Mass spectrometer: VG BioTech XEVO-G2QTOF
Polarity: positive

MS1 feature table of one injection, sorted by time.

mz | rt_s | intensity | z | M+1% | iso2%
506.204 | 240 | 5.6e2 | - | - | -
544.163 | 240 | 7.0e2 | - | - | -
219.102 | 240 | 7.2e2 | - | - | -
206.083 | 240 | 5.8e2 | - | - | -
343.084 | 240 | 4.5e2 | - | - | -
186.957 | 240 | 5.0e2 | - | - | -
916.237 | 240 | 4.6e2 | - | - | -
207.138 | 241 | 4.4e2 | - | - | -
836.293 | 241 | 5.5e2 | - | - | -
158.003 | 241 | 4.1e2 | - | - | -
582.160 | 241 | 3.2e2 | - | - | -
284.128 | 241 | 4.1e2 | 1 | 28 | -
777.266 | 241 | 4.3e2 | - | - | -
572.268 | 242 | 4.5e2 | - | - | -
158.007 | 242 | 3.4e2 | - | - | -
777.251 | 243 | 8.8e2 | 1 | 36 | -
916.242 | 243 | 4.0e2 | - | - | -
219.100 | 243 | 3.6e2 | - | - | -
158.003 | 243 | 4.9e2 | - | - | -
226.181 | 243 | 6.9e2 | - | - | -
777.266 | 243 | 6.0e2 | - | - | -
128.950 | 243 | 4.8e2 | - | - | -
658.000 | 244 | 4.0e2 | - | - | -
272.542 | 244 | 5.3e2 | - | - | -
658.020 | 244 | 3.5e2 | - | - | -
397.994 | 244 | 3.5e2 | - | - | -
518.014 | 245 | 6.6e2 | - | - | -
302.041 | 245 | 8.4e2 | - | - | -
163.042 | 245 | 3.6e2 | - | - | -
226.181 | 245 | 4.4e2 | - | - | -
468.114 | 245 | 5.9e2 | - | - | -
761.261 | 245 | 4.8e2 | - | - | -
306.059 | 245 | 3.4e2 | - | - | -
289.069 | 245 | 8.2e2 | 1 | 13 | -
476.192 | 245 | 5.1e2 | - | - | -
191.145 | 245 | 3.3e2 | - | - | -
288.056 | 246 | 8.2e2 | - | - | -
169.978 | 246 | 3.8e2 | - | - | -
967.143 | 246 | 3.8e2 | - | - | -
503.058 | 246 | 6.1e2 | - | - | -
209.156 | 246 | 5.6e2 | - | - | -
448.102 | 246 | 8.4e2 | - | - | -
182.985 | 247 | 3.3e2 | - | - | -
133.101 | 247 | 4.7e2 | - | - | -
209.153 | 247 | 7.5e2 | 1 | 18 | -
285.038 | 247 | 6.8e2 | 1 | 29 | -
950.116 | 247 | 3.7e2 | 1 | 67 | -
285.040 | 248 | 5.9e2 | - | - | -
163.039 | 248 | 4.3e2 | - | - | -
950.131 | 249 | 3.4e2 | - | - | -
169.978 | 249 | 4.0e2 | - | - | -
304.048 | 249 | 5.0e2 | - | - | -
447.102 | 249 | 3.4e2 | - | - | -
625.165 | 249 | 5.5e2 | - | - | -
822.295 | 249 | 3.2e2 | - | - | -
476.192 | 250 | 5.7e2 | - | - | -
840.292 | 250 | 3.4e2 | - | - | -
643.169 | 250 | 6.0e2 | 1 | 47 | -
314.141 | 250 | 5.0e2 | - | - | -
274.140 | 250 | 3.2e2 | - | - | -
839.300 | 250 | 5.9e2 | - | - | -
447.092 | 250 | 3.7e2 | - | - | -
128.951 | 251 | 6.4e2 | - | - | -
315.136 | 251 | 7.7e2 | - | - | -
653.168 | 251 | 6.2e2 | - | - | -
821.304 | 251 | 4.0e2 | 1 | 65 | -
653.145 | 251 | 7.1e2 | 1 | 45 | -
112.017 | 251 | 3.3e2 | - | - | -
671.164 | 252 | 9.1e2 | - | - | -
169.976 | 252 | 4.8e2 | - | - | -
112.020 | 252 | 3.5e2 | - | - | -
507.204 | 252 | 3.3e2 | - | - | -
613.197 | 252 | 6.1e2 | 1 | 28 | -
595.177 | 252 | 8.1e2 | 1 | 45 | -
671.173 | 252 | 7.4e2 | - | - | -
834.253 | 252 | 4.4e2 | - | - | -
186.955 | 252 | 4.3e2 | - | - | -
834.306 | 252 | 5.0e2 | - | - | -
653.155 | 252 | 7.8e2 | - | - | -
169.977 | 252 | 4.3e2 | - | - | -
582.211 | 252 | 4.1e2 | - | - | -
451.116 | 253 | 3.7e2 | - | - | -
613.189 | 253 | 4.7e2 | - | - | -
304.053 | 253 | 3.7e2 | - | - | -
835.275 | 253 | 7.2e2 | - | - | -
625.171 | 253 | 4.4e2 | - | - | -
182.985 | 253 | 3.5e2 | - | - | -
836.288 | 254 | 3.8e2 | 1 | 27 | -
287.056 | 254 | 6.9e2 | - | - | -
435.165 | 254 | 3.3e2 | - | - | -
111.020 | 254 | 7.4e2 | - | - | -
130.966 | 254 | 5.7e2 | - | - | -
834.299 | 254 | 4.4e2 | - | - | -
287.052 | 254 | 3.5e2 | - | - | -
141.092 | 254 | 3.6e2 | - | - | -
625.191 | 254 | 3.5e2 | 1 | 31 | -
141.958 | 255 | 3.8e2 | - | - | -
451.106 | 255 | 3.3e2 | - | - | -
130.008 | 255 | 3.4e2 | - | - | -
301.035 | 255 | 7.8e2 | 1 | 24 | -
128.948 | 255 | 3.6e2 | - | - | -
705.233 | 255 | 6.5e2 | - | - | -
834.286 | 255 | 6.4e2 | - | - | -
581.209 | 255 | 8.7e2 | - | - | -
465.107 | 255 | 4.8e2 | - | - | -
834.272 | 255 | 4.5e2 | - | - | -
705.251 | 255 | 4.3e2 | - | - | -
405.128 | 255 | 3.8e2 | - | - | -
171.990 | 256 | 3.5e2 | - | - | -
552.111 | 256 | 4.2e2 | 1 | 58 | -
705.236 | 256 | 4.1e2 | - | - | -
236.139 | 256 | 4.0e2 | - | - | -
197.120 | 256 | 4.8e2 | - | - | -
210.156 | 256 | 5.2e2 | - | - | -
151.112 | 256 | 5.3e2 | - | - | -
465.100 | 256 | 4.8e2 | - | - | -
611.175 | 257 | 3.9e2 | - | - | -
493.190 | 257 | 3.8e2 | - | - | -
109.101 | 257 | 5.2e2 | - | - | -
483.198 | 257 | 3.4e2 | - | - | -
705.230 | 257 | 3.4e2 | - | - | -
210.151 | 257 | 3.4e2 | - | - | -
501.209 | 257 | 5.1e2 | - | - | -
163.039 | 257 | 5.0e2 | - | - | -
303.054 | 257 | 7.8e2 | - | - | -
547.219 | 257 | 5.2e2 | - | - | -
372.207 | 257 | 3.3e2 | - | - | -
763.148 | 257 | 3.3e2 | - | - | -
501.215 | 258 | 8.1e2 | - | - | -
1173.389 | 258 | 3.8e2 | - | - | -
158.004 | 258 | 3.4e2 | - | - | -
511.196 | 258 | 7.2e2 | - | - | -
197.117 | 258 | 6.7e2 | - | - | -
1173.371 | 258 | 4.0e2 | 1 | 51 | 23
551.105 | 258 | 4.8e2 | - | - | -
580.192 | 258 | 3.7e2 | - | - | -
591.161 | 258 | 3.6e2 | 1 | 27 | -
611.182 | 259 | 5.7e2 | - | - | -
650.233 | 259 | 4.4e2 | - | - | -
656.167 | 259 | 4.9e2 | - | - | -
169.977 | 259 | 4.2e2 | - | - | -
581.207 | 259 | 3.6e2 | - | - | -
638.163 | 259 | 4.2e2 | - | - | -
303.044 | 259 | 3.7e2 | - | - | -
236.140 | 259 | 5.4e2 | - | - | -
501.206 | 260 | 3.8e2 | - | - | -
638.177 | 260 | 5.1e2 | - | - | -
303.050 | 260 | 5.1e2 | - | - | -
236.149 | 260 | 3.5e2 | - | - | -
578.404 | 260 | 3.4e2 | - | - | -
236.143 | 260 | 5.4e2 | - | - | -
401.159 | 260 | 3.8e2 | - | - | -
483.199 | 260 | 5.8e2 | 1 | 38 | -
511.192 | 260 | 3.8e2 | - | - | -
409.156 | 261 | 3.7e2 | - | - | -
416.265 | 261 | 4.2e2 | - | - | -
483.208 | 261 | 6.5e2 | - | - | -
149.131 | 261 | 3.6e2 | - | - | -
405.129 | 261 | 5.1e2 | 1 | 30 | -
254.152 | 261 | 5.4e2 | - | - | -
173.134 | 262 | 3.6e2 | - | - | -
450.112 | 262 | 7.7e2 | 1 | 22 | -
128.949 | 262 | 4.6e2 | - | - | -
342.136 | 262 | 9.4e2 | - | - | -
210.158 | 262 | 6.2e2 | - | - | -
149.130 | 262 | 3.9e2 | - | - | -
288.058 | 262 | 9.1e2 | - | - | -
609.178 | 262 | 3.4e2 | - | - | -
134.103 | 263 | 5.8e2 | - | - | -
254.150 | 263 | 3.8e2 | - | - | -
563.196 | 263 | 6.8e2 | - | - | -
141.091 | 263 | 4.6e2 | - | - | -
158.001 | 263 | 3.7e2 | - | - | -
563.192 | 263 | 5.4e2 | - | - | -
128.953 | 263 | 3.2e2 | - | - | -
158.004 | 263 | 4.3e2 | - | - | -
579.192 | 264 | 3.4e2 | - | - | -
582.213 | 264 | 4.2e2 | - | - | -
606.272 | 264 | 4.0e2 | - | - | -
409.169 | 264 | 3.5e2 | - | - | -
111.021 | 264 | 5.5e2 | - | - | -
163.041 | 264 | 4.6e2 | - | - | -
192.147 | 265 | 4.0e2 | - | - | -
375.241 | 265 | 3.9e2 | - | - | -
318.066 | 265 | 4.4e2 | - | - | -
787.206 | 265 | 4.8e2 | - | - | -
606.256 | 265 | 3.6e2 | - | - | -
579.188 | 265 | 5.2e2 | - | - | -
650.207 | 265 | 7.8e2 | - | - | -
318.075 | 265 | 3.3e2 | - | - | -
151.111 | 266 | 3.2e2 | - | - | -
251.129 | 266 | 3.8e2 | - | - | -
111.020 | 266 | 8.2e2 | - | - | -
130.966 | 266 | 5.3e2 | - | - | -
480.124 | 266 | 3.7e2 | - | - | -
318.066 | 266 | 4.2e2 | - | - | -
610.169 | 267 | 6.6e2 | - | - | -
371.206 | 267 | 5.8e2 | - | - | -
416.263 | 267 | 3.4e2 | - | - | -
163.039 | 267 | 4.2e2 | - | - | -
130.966 | 267 | 5.5e2 | - | - | -
611.163 | 268 | 3.3e2 | - | - | -
836.280 | 268 | 3.3e2 | - | - | -
650.209 | 268 | 4.8e2 | - | - | -
605.261 | 268 | 4.8e2 | - | - | -
583.231 | 268 | 4.8e2 | - | - | -
610.176 | 268 | 4.7e2 | - | - | -
583.212 | 269 | 4.3e2 | 1 | 34 | -
588.263 | 269 | 4.9e2 | - | - | -
219.119 | 269 | 6.1e2 | - | - | -
149.044 | 269 | 4.9e2 | - | - | -
141.091 | 269 | 3.4e2 | - | - | -
295.138 | 269 | 3.4e2 | - | - | -
605.283 | 269 | 3.2e2 | - | - | -
606.270 | 269 | 5.4e2 | - | - | -
294.636 | 269 | 5.1e2 | - | - | -
650.224 | 269 | 4.0e2 | - | - | -
604.246 | 270 | 6.7e2 | - | - | -
435.121 | 270 | 8.1e2 | - | - | -
294.633 | 270 | 4.0e2 | - | - | -
606.281 | 270 | 3.5e2 | - | - | -
211.126 | 270 | 3.6e2 | - | - | -
650.214 | 270 | 4.4e2 | - | - | -
435.125 | 271 | 7.3e2 | - | - | -
169.977 | 271 | 4.7e2 | - | - | -
134.102 | 271 | 4.0e2 | - | - | -
627.183 | 271 | 3.3e2 | - | - | -
637.245 | 271 | 4.0e2 | - | - | -
128.950 | 271 | 4.8e2 | - | - | -
138.100 | 271 | 3.7e2 | - | - | -
594.309 | 271 | 6.4e2 | - | - | -
594.320 | 271 | 5.0e2 | - | - | -
225.594 | 272 | 3.7e2 | - | - | -
193.158 | 272 | 8.1e2 | - | - | -
637.254 | 272 | 6.0e2 | 1 | 45 | -
173.132 | 272 | 6.2e2 | - | - | -
193.155 | 272 | 5.1e2 | - | - | -
778.255 | 272 | 9.2e2 | 1 | 36 | -
149.133 | 272 | 6.8e2 | - | - | -
135.116 | 272 | 4.2e2 | - | - | -
135.081 | 272 | 5.9e2 | - | - | -
163.149 | 272 | 5.0e2 | - | - | -
650.208 | 272 | 4.3e2 | 1 | 40 | -
637.244 | 272 | 4.2e2 | 1 | 64 | -
405.130 | 273 | 3.4e2 | - | - | -
121.102 | 273 | 3.2e2 | - | - | -
411.171 | 273 | 6.5e2 | - | - | -
630.199 | 273 | 4.6e2 | - | - | -
636.242 | 274 | 5.3e2 | - | - | -
465.133 | 274 | 4.3e2 | - | - | -
301.070 | 274 | 3.5e2 | - | - | -
705.227 | 274 | 6.5e2 | - | - | -
778.278 | 274 | 3.5e2 | - | - | -
449.107 | 274 | 6.7e2 | - | - | -
465.125 | 274 | 4.5e2 | - | - | -
159.062 | 274 | 3.7e2 | - | - | -
834.256 | 275 | 7.3e2 | 1 | 77 | -
253.143 | 275 | 4.0e2 | - | - | -
163.040 | 275 | 3.3e2 | - | - | -
535.118 | 275 | 4.1e2 | - | - | -
110.020 | 275 | 5.6e2 | - | - | -
706.234 | 275 | 5.0e2 | - | - | -
835.290 | 275 | 8.1e2 | - | - | -
705.250 | 275 | 6.4e2 | - | - | -
650.222 | 275 | 4.7e2 | - | - | -
287.051 | 276 | 3.2e2 | - | - | -
464.120 | 276 | 7.5e2 | - | - | -
159.065 | 276 | 9.0e2 | - | - | -
154.990 | 276 | 3.3e2 | - | - | -
163.038 | 276 | 3.4e2 | - | - | -
464.129 | 276 | 8.2e2 | - | - | -
535.109 | 276 | 4.8e2 | - | - | -
158.000 | 276 | 4.1e2 | - | - | -
186.957 | 277 | 4.0e2 | - | - | -
705.222 | 277 | 3.5e2 | - | - | -
777.261 | 277 | 6.2e2 | - | - | -
191.144 | 277 | 4.1e2 | - | - | -
119.086 | 278 | 4.4e2 | - | - | -
158.003 | 279 | 4.6e2 | - | - | -
650.216 | 279 | 3.8e2 | - | - | -
169.976 | 279 | 4.6e2 | - | - | -
130.966 | 279 | 5.1e2 | - | - | -
834.283 | 279 | 4.4e2 | - | - | -
163.043 | 279 | 3.8e2 | - | - | -
450.110 | 280 | 5.5e2 | - | - | -
199.990 | 280 | 3.3e2 | - | - | -
604.255 | 280 | 3.9e2 | 1 | 48 | -
191.146 | 280 | 7.4e2 | - | - | -
631.207 | 281 | 3.7e2 | - | - | -
191.142 | 281 | 6.1e2 | - | - | -
158.002 | 283 | 5.2e2 | - | - | -
169.978 | 283 | 5.2e2 | - | - | -
545.202 | 283 | 7.6e2 | - | - | -
834.276 | 283 | 5.7e2 | - | - | -
527.192 | 283 | 4.8e2 | - | - | -
625.163 | 283 | 3.4e2 | - | - | -
163.038 | 284 | 4.3e2 | - | - | -
630.208 | 284 | 7.0e2 | - | - | -
634.230 | 284 | 4.8e2 | - | - | -
565.221 | 285 | 4.3e2 | - | - | -
620.254 | 285 | 3.3e2 | - | - | -
633.219 | 285 | 5.0e2 | - | - | -
449.115 | 285 | 4.9e2 | - | - | -
692.238 | 285 | 3.3e2 | - | - | -
457.210 | 285 | 3.9e2 | - | - | -
439.191 | 285 | 3.3e2 | - | - | -
110.020 | 285 | 6.9e2 | - | - | -
191.143 | 285 | 6.4e2 | - | - | -
565.213 | 285 | 8.3e2 | 1 | 32 | -
186.957 | 286 | 4.5e2 | - | - | -
634.223 | 286 | 5.8e2 | - | - | -
171.994 | 286 | 3.5e2 | - | - | -
449.110 | 286 | 4.8e2 | - | - | -
209.152 | 286 | 4.3e2 | - | - | -
821.297 | 286 | 3.5e2 | - | - | -
565.210 | 286 | 8.3e2 | - | - | -
565.199 | 287 | 3.2e2 | - | - | -
565.219 | 287 | 7.0e2 | - | - | -
604.258 | 288 | 3.4e2 | 1 | 46 | -
186.956 | 288 | 4.5e2 | - | - | -
651.235 | 288 | 3.4e2 | - | - | -
836.259 | 288 | 5.1e2 | - | - | -
634.223 | 288 | 4.3e2 | 1 | 41 | -
128.951 | 288 | 5.1e2 | - | - | -
112.018 | 288 | 5.0e2 | - | - | -
763.265 | 288 | 3.9e2 | - | - | -
359.147 | 288 | 3.4e2 | - | - | -
449.108 | 289 | 4.1e2 | - | - | -
169.977 | 289 | 4.8e2 | - | - | -
527.191 | 289 | 6.0e2 | 1 | 34 | -
777.256 | 289 | 4.2e2 | - | - | -
762.263 | 289 | 9.1e2 | - | - | -
527.181 | 289 | 4.0e2 | - | - | -
509.186 | 289 | 3.3e2 | - | - | -
650.223 | 290 | 7.4e2 | - | - | -
690.224 | 290 | 6.0e2 | 1 | 33 | -
661.249 | 290 | 3.5e2 | - | - | -
387.280 | 290 | 4.5e2 | - | - | -
650.216 | 290 | 6.0e2 | - | - | -
607.151 | 290 | 3.6e2 | - | - | -
125.096 | 290 | 3.4e2 | - | - | -
562.414 | 290 | 5.9e2 | - | - | -
130.967 | 290 | 5.6e2 | - | - | -
387.273 | 291 | 3.7e2 | - | - | -
169.977 | 291 | 4.5e2 | - | - | -
761.250 | 291 | 4.7e2 | - | - | -
562.408 | 291 | 4.8e2 | - | - | -
186.956 | 291 | 3.7e2 | - | - | -
130.964 | 291 | 3.6e2 | - | - | -
820.292 | 292 | 3.8e2 | - | - | -
565.218 | 292 | 4.9e2 | 1 | 39 | -
163.041 | 292 | 3.2e2 | - | - | -
819.274 | 292 | 7.9e2 | - | - | -
761.277 | 292 | 5.0e2 | - | - | -
158.005 | 292 | 4.4e2 | - | - | -
553.246 | 292 | 7.3e2 | - | - | -
761.264 | 292 | 4.4e2 | - | - | -
571.249 | 292 | 3.6e2 | - | - | -
650.215 | 293 | 7.6e2 | - | - | -
650.234 | 293 | 3.4e2 | - | - | -
359.283 | 293 | 4.0e2 | - | - | -
818.274 | 294 | 6.2e2 | - | - | -
779.243 | 294 | 4.6e2 | - | - | -
483.200 | 294 | 6.2e2 | - | - | -
483.189 | 294 | 4.4e2 | - | - | -
609.164 | 294 | 9.2e2 | - | - | -
581.205 | 294 | 3.2e2 | - | - | -
483.206 | 295 | 8.8e2 | - | - | -
501.221 | 295 | 5.5e2 | - | - | -
184.986 | 295 | 3.4e2 | - | - | -
186.958 | 295 | 3.8e2 | - | - | -
439.199 | 295 | 5.9e2 | - | - | -
511.194 | 295 | 4.2e2 | - | - | -
163.042 | 295 | 3.3e2 | - | - | -
778.264 | 295 | 7.4e2 | - | - | -
112.014 | 295 | 3.8e2 | - | - | -
421.182 | 296 | 3.4e2 | - | - | -
457.203 | 296 | 5.0e2 | - | - | -
835.284 | 296 | 5.0e2 | 1 | 68 | 26
509.174 | 296 | 3.4e2 | - | - | -
527.187 | 296 | 3.8e2 | - | - | -
314.140 | 296 | 4.6e2 | - | - | -
511.199 | 296 | 5.1e2 | - | - | -
509.185 | 297 | 4.1e2 | - | - | -
778.251 | 297 | 3.6e2 | - | - | -
581.194 | 297 | 3.3e2 | - | - | -
314.134 | 297 | 4.7e2 | - | - | -
629.192 | 297 | 3.9e2 | - | - | -
555.186 | 297 | 3.6e2 | - | - | -
169.978 | 297 | 3.5e2 | - | - | -
834.295 | 297 | 9.0e2 | - | - | -
621.253 | 297 | 4.5e2 | - | - | -
457.211 | 297 | 3.4e2 | - | - | -
581.218 | 297 | 3.5e2 | - | - | -
835.291 | 298 | 7.9e2 | - | - | -
110.021 | 298 | 5.8e2 | - | - | -
191.146 | 298 | 4.4e2 | - | - | -
112.018 | 299 | 5.2e2 | - | - | -
186.959 | 299 | 3.3e2 | - | - | -
169.979 | 299 | 5.3e2 | - | - | -
